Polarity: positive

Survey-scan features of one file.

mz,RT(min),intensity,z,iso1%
354.266,11.47,1.0e1,-,-
101.511,11.47,8.1e0,-,-
185.992,11.47,7.4e0,-,-
236.942,11.47,1.1e1,-,-
261.233,11.47,6.1e0,-,-
110.020,11.48,7.4e1,-,-
111.522,11.49,4.7e1,-,-
195.995,11.49,1.3e1,-,-
182.968,11.51,4.3e1,-,-
112.515,11.51,2.5e1,-,-
538.288,11.52,1.3e1,-,-
188.976,11.52,1.1e1,-,-
114.964,11.53,6.1e0,-,-
145.957,11.56,2.1e1,-,-
115.961,11.56,1.3e1,-,-
102.043,11.56,4.1e0,-,-
108.955,11.56,4.1e0,-,-
109.018,11.57,7.1e0,-,-
128.951,11.58,2.9e1,-,-
223.995,11.61,3.1e1,-,-
313.888,11.62,1.0e1,-,-
110.021,11.63,8.1e1,-,-
143.957,11.63,3.3e1,-,-
110.523,11.63,1.8e1,-,-
102.008,11.63,4.1e0,-,-
111.517,11.64,4.5e1,-,-
236.939,11.64,1.3e1,-,-
126.973,11.64,9.1e0,-,-
101.004,11.64,6.2e0,-,-
159.966,11.64,1.9e1,-,-
165.994,11.66,1.8e1,-,-
332.892,11.66,4.7e0,-,-
143.962,11.67,4.1e1,-,-
110.516,11.67,1.5e1,-,-
151.981,11.67,1.2e1,-,-
304.897,11.67,5.4e0,-,-
139.041,11.68,8.5e0,-,-
100.510,11.69,4.5e1,-,-
101.073,11.69,2.5e1,-,-
146.978,11.69,1.2e1,-,-
127.977,11.69,6.1e0,-,-
112.518,11.70,3.4e1,-,-
282.907,11.70,1.3e1,-,-
111.524,11.71,4.8e1,-,-
101.504,11.71,8.1e0,-,-
182.973,11.72,6.5e1,-,-
303.899,11.73,1.0e1,-,-
130.974,11.74,4.6e1,-,-
115.963,11.74,1.4e1,-,-
142.979,11.75,1.9e1,-,-
116.973,11.75,4.1e0,-,-
165.986,11.76,2.3e1,-,-
360.805,11.77,3.0e0,-,-
169.980,11.78,1.4e1,-,-
110.526,11.78,1.1e1,-,-
119.013,11.78,6.1e0,-,-
100.509,11.79,4.4e1,-,-
100.028,11.79,5.8e0,-,-
130.970,11.80,3.6e1,-,-
130.000,11.80,1.0e1,-,-
223.992,11.84,5.4e1,-,-
142.990,11.84,1.5e1,-,-
139.023,11.84,1.4e1,-,-
111.521,11.85,6.1e1,-,-
101.081,11.85,1.4e1,-,-
146.977,11.85,8.7e0,-,-
213.889,11.85,7.1e0,-,-
166.965,11.85,9.1e0,-,-
190.975,11.85,6.7e0,-,-
126.977,11.86,1.5e1,-,-
172.966,11.86,1.1e1,-,-
115.955,11.86,6.6e0,-,-
154.975,11.87,4.0e1,-,-
109.021,11.87,7.1e0,-,-
101.003,11.88,7.1e0,-,-
101.070,11.89,2.5e1,-,-
101.512,11.90,1.0e1,-,-
113.968,11.91,3.8e1,-,-
139.990,11.91,3.5e1,-,-
144.975,11.91,1.4e1,-,-
379.314,11.91,1.8e1,-,-
148.967,11.91,7.1e0,-,-
415.306,11.92,2.0e1,-,-
125.960,11.92,1.3e1,-,-
372.331,11.92,4.1e0,-,-
113.014,11.94,3.5e1,-,-
183.992,11.94,1.1e1,-,-
165.988,11.95,3.5e1,-,-
101.044,11.95,6.4e0,-,-
371.263,11.96,2.1e1,-,-
115.967,11.97,1.3e1,-,-
275.905,11.97,7.1e0,-,-
154.985,11.98,4.3e1,-,-
327.258,11.99,2.1e1,-,-
146.979,11.99,9.1e0,-,-
577.362,12.00,6.1e0,-,-
143.959,12.02,4.7e1,-,-
102.028,12.04,1.3e1,-,-
111.979,12.04,9.1e0,-,-
178.998,12.04,9.1e0,-,-
